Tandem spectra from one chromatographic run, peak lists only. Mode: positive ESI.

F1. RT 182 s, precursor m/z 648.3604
648.360(318)|338.108(191)|337.105(999)|254.147(44)|133.085(30)

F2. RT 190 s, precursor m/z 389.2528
389.252(999)|367.007(58)|298.220(58)|276.104(58)|266.944(53)
264.066(55)|249.049(53)|178.989(78)|176.108(65)|160.973(74)

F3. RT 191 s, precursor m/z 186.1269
181.948(71)|181.122(207)|165.112(105)|164.120(122)|163.114(999)
145.103(519)|127.089(231)|107.049(151)|93.036(89)|75.022(156)

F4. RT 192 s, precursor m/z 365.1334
365.137(999)|333.899(33)|317.031(29)|301.146(31)|300.030(25)
285.153(29)|244.872(24)|220.119(28)|208.011(35)|114.950(41)

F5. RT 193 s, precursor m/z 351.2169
351.217(999)|349.197(62)|349.158(72)|330.105(42)|321.321(50)
319.000(49)|288.715(56)|273.190(44)|264.070(37)|130.954(41)

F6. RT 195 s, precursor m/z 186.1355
182.132(106)|181.125(160)|181.015(73)|164.062(82)|163.115(999)
145.100(134)|143.953(92)|113.965(78)|95.011(68)|83.084(66)

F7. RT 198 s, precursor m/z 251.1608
251.161(999)|247.079(62)|243.037(62)|239.972(62)|234.789(92)
228.974(119)|223.170(72)|217.065(80)|209.102(104)|165.129(75)

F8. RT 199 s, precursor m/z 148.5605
137.546(333)|105.030(999)

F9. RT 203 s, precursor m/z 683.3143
683.308(125)|388.209(117)|387.207(287)|369.197(188)|367.148(67)
365.138(211)|354.233(214)|353.229(999)|337.119(112)|285.075(80)

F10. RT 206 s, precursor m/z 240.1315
164.077(106)|163.074(999)|119.093(33)|117.089(77)|106.031(34)
105.029(325)

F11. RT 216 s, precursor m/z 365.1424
365.139(999)|363.220(41)|333.033(35)|287.157(35)|271.161(45)
266.000(42)|227.963(38)|217.059(34)|165.046(35)|164.080(34)

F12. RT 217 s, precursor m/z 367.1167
367.113(131)|365.198(134)|365.138(999)|365.088(122)|343.027(60)
319.183(51)|315.046(55)|313.710(48)|282.145(50)|279.053(65)

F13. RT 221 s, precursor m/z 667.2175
354.107(224)|353.100(999)|338.107(162)|337.105(341)

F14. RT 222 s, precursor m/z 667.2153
622.968(38)|622.021(48)|593.345(38)|484.173(32)|354.103(349)
353.101(999)|338.110(130)|337.105(718)|194.998(31)|159.011(32)

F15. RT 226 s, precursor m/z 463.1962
463.190(999)|461.215(94)|414.284(82)|367.393(108)|359.209(70)
347.105(141)|339.121(82)|307.166(91)|234.124(67)|159.020(108)

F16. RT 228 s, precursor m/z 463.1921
463.195(999)|432.867(51)|411.115(59)|384.192(55)|356.662(49)
347.112(79)|311.016(49)|307.110(55)|305.997(57)|173.022(67)

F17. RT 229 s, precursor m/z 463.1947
463.193(999)|399.709(109)|316.107(100)|261.107(80)|241.040(66)
235.136(74)|196.099(60)|193.186(60)|164.922(80)|142.982(92)

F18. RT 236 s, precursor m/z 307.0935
307.095(999)|305.171(74)|296.106(74)|283.033(69)|273.179(116)
263.084(135)|199.067(91)|194.130(69)|163.078(72)|99.984(69)

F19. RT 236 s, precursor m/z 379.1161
379.119(999)|377.236(134)|361.003(85)|360.097(97)|356.025(106)
290.176(115)|237.147(70)|187.076(112)|175.140(82)|149.008(109)

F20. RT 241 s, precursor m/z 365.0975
363.251(529)|288.087(431)|199.064(470)|198.998(588)|181.082(431)
180.985(999)|177.128(607)|163.982(588)|152.993(529)|134.976(451)

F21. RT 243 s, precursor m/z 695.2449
682.828(87)|622.027(87)|589.572(105)|579.580(77)|501.685(82)
427.114(95)|413.724(75)|382.139(127)|381.133(999)|337.105(234)

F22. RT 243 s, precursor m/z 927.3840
927.383(999)|924.004(106)|867.392(73)|813.143(67)|811.829(69)
666.412(73)|548.554(73)|472.207(67)|391.097(71)|337.109(71)

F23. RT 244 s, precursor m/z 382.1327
382.137(999)|352.172(117)|348.984(127)|339.216(145)|307.121(108)
231.023(113)|213.031(131)|210.851(108)|171.039(145)|99.987(145)

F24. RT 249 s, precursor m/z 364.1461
346.247(316)|345.249(329)|342.388(303)|342.136(443)|341.130(999)
335.170(278)|325.143(341)|314.679(405)|241.128(506)|212.888(316)

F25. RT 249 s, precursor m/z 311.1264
311.126(999)|281.919(75)|273.189(75)|199.115(75)|149.067(155)
144.991(75)|142.936(219)|137.056(72)|111.076(69)|79.049(69)

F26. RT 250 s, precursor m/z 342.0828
342.081(250)|340.114(106)|284.029(228)|283.026(970)|265.014(266)
239.001(251)|150.060(148)|149.058(999)|106.034(105)|105.030(918)

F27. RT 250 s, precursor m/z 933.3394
669.330(39)|637.238(51)|621.226(104)|620.228(323)|619.225(999)
469.049(42)|451.035(32)

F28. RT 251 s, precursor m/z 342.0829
342.087(117)|284.030(91)|283.027(920)|265.015(287)|239.003(151)
163.076(63)|150.063(100)|149.058(999)|106.034(96)|105.030(981)

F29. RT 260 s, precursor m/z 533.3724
533.369(999)|531.369(167)|488.054(148)|476.998(67)|350.247(89)
314.135(67)|205.123(70)|177.114(73)|171.017(78)|151.006(75)

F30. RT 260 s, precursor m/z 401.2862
401.289(999)|399.302(159)|394.741(53)|357.007(62)|321.051(65)
316.946(50)|267.054(86)|231.050(50)|191.096(44)|133.968(97)

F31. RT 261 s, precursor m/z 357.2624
357.259(999)|355.292(118)|355.189(41)|296.214(43)|292.973(43)
269.048(43)|256.010(49)|247.024(45)|179.117(49)|84.101(69)

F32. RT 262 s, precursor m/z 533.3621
533.367(999)|474.008(61)|441.207(52)|416.436(52)|399.174(54)
337.108(54)|307.124(50)|189.164(50)|149.061(61)|100.118(57)

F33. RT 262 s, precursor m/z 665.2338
663.424(195)|531.207(49)|428.211(53)|353.128(51)|352.121(144)
351.119(999)|338.114(276)|337.107(835)|330.201(53)|260.989(66)

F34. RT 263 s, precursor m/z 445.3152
445.312(999)|442.846(86)|425.162(111)|420.131(108)|402.025(83)
394.668(80)|383.222(111)|375.717(80)|370.454(114)|285.094(111)

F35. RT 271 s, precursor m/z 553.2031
553.202(999)|551.567(72)|551.326(146)|549.992(60)|365.132(55)
341.103(95)|333.095(52)|193.081(78)|150.060(62)|149.057(331)

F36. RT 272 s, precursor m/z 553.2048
553.203(999)|551.659(95)|551.576(58)|551.319(166)|550.642(48)
431.170(31)|337.102(28)|335.094(30)|333.212(34)|333.096(49)

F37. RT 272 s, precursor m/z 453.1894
453.189(999)|401.179(68)|381.661(65)|366.956(90)|317.215(70)
250.880(61)|229.169(68)|229.117(65)|214.150(70)|127.110(61)

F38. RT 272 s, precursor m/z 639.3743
639.369(999)|637.736(349)|637.362(136)|543.307(121)|377.242(133)
343.226(155)|337.098(222)|166.088(200)|133.086(330)|89.057(352)

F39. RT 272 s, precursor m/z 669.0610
669.059(999)|667.384(62)|667.065(140)|666.712(50)|657.348(62)
610.664(50)|367.886(48)|247.204(66)|177.113(56)|89.055(75)

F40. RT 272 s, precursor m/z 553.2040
553.204(999)|551.658(152)|551.566(71)|551.323(260)|431.166(37)
389.310(35)|388.307(72)|333.098(20)|155.095(22)|102.066(26)

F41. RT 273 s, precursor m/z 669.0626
669.064(999)|667.398(172)|667.067(206)|666.726(46)|373.172(42)
232.133(60)|177.113(60)|166.091(47)|133.083(49)|89.056(95)

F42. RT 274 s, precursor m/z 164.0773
164.076(390)|106.033(111)|105.030(999)

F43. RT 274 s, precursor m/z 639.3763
639.377(999)|637.713(128)|637.423(47)|637.370(145)|636.419(52)
221.141(47)|166.094(47)|163.074(46)|133.086(66)|89.057(48)

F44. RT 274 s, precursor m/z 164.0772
164.078(393)|106.034(59)|105.030(999)

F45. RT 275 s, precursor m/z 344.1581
164.077(105)|163.074(999)|105.030(120)

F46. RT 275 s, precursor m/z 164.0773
164.077(376)|106.033(164)|105.030(999)

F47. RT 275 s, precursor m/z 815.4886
815.485(999)|813.506(94)|813.005(137)|812.479(36)|247.206(15)
221.136(24)|177.111(17)|175.097(15)|133.084(33)|89.056(42)

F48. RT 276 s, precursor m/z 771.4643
771.460(999)|769.481(78)|768.980(90)|768.454(59)|427.103(24)
365.134(23)|291.230(23)|221.139(32)|177.111(52)|133.084(61)

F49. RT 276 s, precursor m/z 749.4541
749.446(999)|747.472(92)|746.968(96)|746.433(23)|291.231(35)
221.139(38)|188.101(15)|177.111(45)|133.083(105)|89.055(27)

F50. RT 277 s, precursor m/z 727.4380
727.435(999)|725.458(155)|724.956(198)|724.429(23)|716.442(23)
291.232(28)|177.111(51)|155.097(20)|133.084(65)|89.055(26)

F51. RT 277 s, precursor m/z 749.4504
749.448(999)|747.473(91)|746.967(116)|746.436(36)|291.238(25)
247.203(21)|221.137(29)|177.110(21)|168.105(20)|133.084(59)

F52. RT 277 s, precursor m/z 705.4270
705.421(170)|366.140(187)|365.137(999)

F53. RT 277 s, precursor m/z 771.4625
771.460(999)|769.482(106)|768.978(112)|768.456(17)|427.113(17)
365.132(18)|291.232(15)|177.111(28)|165.090(20)|133.082(31)

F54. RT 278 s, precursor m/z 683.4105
683.408(999)|681.431(85)|680.931(103)|366.140(50)|365.135(52)
265.163(21)|221.139(31)|177.112(34)|133.084(40)|89.055(18)

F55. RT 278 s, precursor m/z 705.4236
705.421(999)|703.445(75)|702.942(114)|366.140(164)|365.136(907)
133.084(37)

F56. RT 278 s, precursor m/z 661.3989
661.395(999)|659.413(53)|658.916(56)|658.382(24)|650.404(19)
365.136(48)|265.165(20)|177.113(30)|133.082(34)|89.055(34)

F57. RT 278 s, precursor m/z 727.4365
727.434(999)|725.459(100)|724.955(124)|716.951(16)|247.204(16)
188.101(15)|177.113(36)|144.077(22)|133.085(29)|89.057(28)

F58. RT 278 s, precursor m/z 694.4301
692.402(360)|691.908(457)|691.388(749)|690.897(380)|335.261(244)
254.141(261)|177.110(393)|166.089(496)|144.074(246)|133.083(999)

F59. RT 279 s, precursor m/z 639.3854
639.383(999)|637.407(36)|636.903(49)|636.379(20)|339.157(14)
291.233(17)|177.112(33)|133.084(43)|124.077(16)|89.056(24)

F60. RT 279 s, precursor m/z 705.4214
705.420(999)|703.441(80)|702.945(119)|702.422(20)|366.134(23)
365.135(118)|291.235(28)|177.113(31)|133.085(31)|89.054(31)

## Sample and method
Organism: Homo sapiens
Instrument: maXis
Clinical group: healthy
Material: feces
Study: DrugMetabolism
Tags: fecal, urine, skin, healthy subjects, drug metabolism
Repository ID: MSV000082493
